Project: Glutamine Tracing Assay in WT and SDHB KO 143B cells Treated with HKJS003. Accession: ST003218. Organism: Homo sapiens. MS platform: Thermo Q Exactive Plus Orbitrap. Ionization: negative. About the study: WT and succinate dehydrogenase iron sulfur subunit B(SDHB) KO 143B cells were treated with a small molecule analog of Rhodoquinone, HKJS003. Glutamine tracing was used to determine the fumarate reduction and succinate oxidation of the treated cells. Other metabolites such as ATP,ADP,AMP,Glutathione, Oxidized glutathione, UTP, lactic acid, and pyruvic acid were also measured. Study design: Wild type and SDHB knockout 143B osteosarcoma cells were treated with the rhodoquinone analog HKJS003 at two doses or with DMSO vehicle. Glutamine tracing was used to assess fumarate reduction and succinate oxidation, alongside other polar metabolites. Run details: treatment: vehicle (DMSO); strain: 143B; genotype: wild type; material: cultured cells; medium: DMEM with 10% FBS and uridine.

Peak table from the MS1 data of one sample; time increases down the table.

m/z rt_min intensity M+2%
76.003 0.11 3.5e5 -
94.003 0.11 1.9e5 -
76.987 0.11 1.5e5 -
117.019 0.11 1.2e5 -
160.062 0.11 1.1e5 -
115.014 0.11 1.0e5 -
193.073 0.11 7.2e4 -
199.073 0.11 6.5e4 -
84.019 0.11 5.9e4 -
158.046 0.25 1.8e5 -
155.035 0.25 1.2e5 -
117.020 0.25 1.2e5 -
237.089 0.25 9.9e4 -
243.100 0.25 9.7e4 -
205.073 0.25 9.6e4 -
147.030 0.25 8.8e4 -
199.062 0.25 8.6e4 -
230.105 0.25 8.3e4 -
151.062 0.25 6.8e4 -
169.051 0.25 6.7e4 -
229.084 0.25 6.5e4 -
223.073 0.25 6.1e4 -
148.062 0.25 5.6e4 -
203.057 0.25 5.5e4 -
226.073 0.25 5.3e4 -
240.089 0.25 5.2e4 -
248.973 0.38 6.7e4 -
185.111 0.42 5.2e4 -
188.093 0.50 5.2e4 -
129.055 0.62 4.2e5 -
136.051 0.64 4.0e5 -
187.097 0.64 5.8e4 -
147.030 0.64 5.6e4 -
84.019 0.64 5.2e4 -
94.003 0.67 1.6e5 -
76.003 0.67 1.4e5 -
176.057 0.67 5.4e4 -
199.062 0.74 5.3e4 -
136.051 0.81 3.1e5 -
174.078 0.91 7.5e4 -
177.041 0.91 6.3e4 -
228.089 0.94 9.7e4 -
156.056 0.94 9.3e4 -
162.078 0.94 8.4e4 -
106.036 0.94 6.1e4 -
230.105 0.94 6.0e4 -
182.046 0.94 5.8e4 -
124.039 0.94 5.2e4 -
205.073 0.98 5.8e4 -
129.055 1.01 3.7e5 -
172.062 1.01 2.4e5 -
94.003 1.01 2.0e5 -
184.062 1.01 1.6e5 -
135.030 1.01 1.4e5 -
116.024 1.01 1.4e5 -
212.094 1.01 1.3e5 -
214.073 1.01 1.3e5 -
158.046 1.01 1.3e5 -
200.094 1.01 1.3e5 -
190.073 1.01 1.2e5 -
225.089 1.01 1.2e5 -
146.054 1.01 1.1e5 -
132.019 1.01 1.1e5 -
115.014 1.01 1.0e5 -
203.093 1.01 9.2e4 -
196.062 1.01 9.1e4 -
239.105 1.01 8.6e4 -
176.082 1.01 7.8e4 -
158.035 1.01 7.6e4 -
151.062 1.01 7.4e4 -
199.073 1.01 7.3e4 -
179.057 1.01 7.2e4 -
199.062 1.01 7.2e4 -
143.035 1.01 6.5e4 -
84.019 1.01 5.8e4 -
72.992 1.01 5.6e4 -
106.048 1.01 5.3e4 -
76.987 1.06 8.7e4 -
76.003 1.20 1.6e5 -
129.055 1.23 3.5e5 -
136.051 1.25 3.6e5 -
188.093 1.25 6.7e4 -
211.073 1.25 6.6e4 -
142.040 1.25 6.6e4 -
117.020 1.25 6.1e4 -
169.051 1.25 5.8e4 -
158.035 1.25 5.6e4 -
94.992 1.25 5.3e4 -
122.966 1.30 5.2e4 -
105.988 1.30 5.2e4 -
117.045 1.40 5.2e4 -
76.987 1.42 5.9e4 -
170.996 1.42 5.7e4 -
136.051 1.47 3.5e5 -
117.020 1.47 5.6e4 -
127.039 1.47 5.3e4 -
94.003 1.49 1.5e5 -
104.024 1.49 8.3e4 -
100.998 1.49 5.5e4 -
84.019 1.49 5.2e4 -
97.028 1.52 5.2e4 -
162.959 1.57 1.0e5 -
180.033 1.57 6.2e4 -
228.932 1.62 5.9e4 -
199.062 1.62 5.3e4 -
103.998 1.74 6.1e4 -
160.062 1.79 6.4e4 -
136.051 1.81 3.8e5 -
107.037 1.81 8.8e4 -
188.057 1.81 6.5e4 -
177.041 1.81 5.5e4 -
147.030 1.81 5.3e4 -
116.079 1.84 6.7e4 -
162.030 1.84 6.1e4 -
142.040 1.84 5.2e4 -
325.168 1.84 5.2e4 -
213.078 1.86 7.9e4 -
211.073 1.86 7.0e4 -
188.094 1.86 5.3e4 -
773.536 1.88 3.5e5 23
819.520 1.88 2.0e5 -
745.505 1.88 1.5e5 -
719.488 1.88 6.6e4 -
793.504 1.88 6.4e4 -
771.520 1.88 6.0e4 -
465.305 1.89 1.6e5 -
273.128 1.89 1.1e5 -
747.520 1.91 2.8e5 -
325.168 1.91 8.0e4 -
489.278 1.91 8.7e4 -
885.552 1.93 3.6e5 -
861.552 1.93 2.6e5 -
883.537 1.93 2.5e5 -
786.532 1.93 1.9e5 -
788.548 1.93 1.8e5 -
835.536 1.93 1.4e5 -
834.528 1.93 9.0e4 -
833.521 1.93 8.4e4 -
859.536 1.93 7.5e4 -
441.254 1.93 7.1e4 -
199.097 1.93 5.3e4 -
758.501 1.93 5.2e4 -
421.227 1.94 1.4e5 -
279.164 1.94 8.5e4 -
337.206 1.94 8.0e4 -
393.769 1.94 5.9e4 -
309.175 1.96 3.1e5 -
473.283 1.96 3.1e5 5
760.516 1.96 2.4e5 -
353.201 1.96 2.1e5 13
764.525 1.96 2.0e5 -
748.527 1.96 1.7e5 -
746.513 1.96 1.4e5 -
388.253 1.96 1.3e5 -
766.540 1.96 1.3e5 -
397.227 1.96 1.3e5 -
311.296 1.96 1.2e5 -
750.545 1.96 9.3e4 -
738.510 1.96 8.2e4 -
392.762 1.96 6.6e4 -
762.511 1.96 6.2e4 -
381.232 1.96 6.0e4 -
309.280 1.96 1.6e5 -
283.111 1.98 2.2e5 -
722.515 1.98 1.9e5 -
307.265 1.98 1.2e5 -
714.510 1.98 1.1e5 -
255.088 1.98 7.6e4 -
740.525 1.98 6.6e4 -
250.145 1.98 5.9e4 -
159.030 1.98 5.8e4 -
283.248 1.98 5.6e4 -
275.169 1.98 5.2e4 -
305.249 1.99 6.6e4 -
742.541 2.00 2.0e5 -
269.132 2.00 1.1e5 -
94.003 2.00 1.1e5 -
196.062 2.00 8.4e4 -
295.265 2.00 8.2e4 -
892.572 2.00 7.8e4 -
160.062 2.00 7.6e4 -
169.051 2.00 6.9e4 -
188.094 2.00 6.9e4 -
277.217 2.00 6.6e4 -
151.062 2.00 6.2e4 -
894.587 2.00 6.2e4 -
104.024 2.00 5.3e4 -
509.289 2.01 1.1e5 -
536.506 2.01 6.8e4 -
688.494 2.01 6.4e4 -
241.084 2.01 6.0e4 -
243.100 2.01 5.6e4 -
675.489 2.01 5.3e4 -
844.573 2.03 3.1e5 -
842.557 2.03 1.6e5 -
251.202 2.03 1.6e5 -
870.587 2.03 1.3e5 -
271.228 2.03 1.3e5 -
191.093 2.03 1.2e5 -
249.154 2.03 1.2e5 -
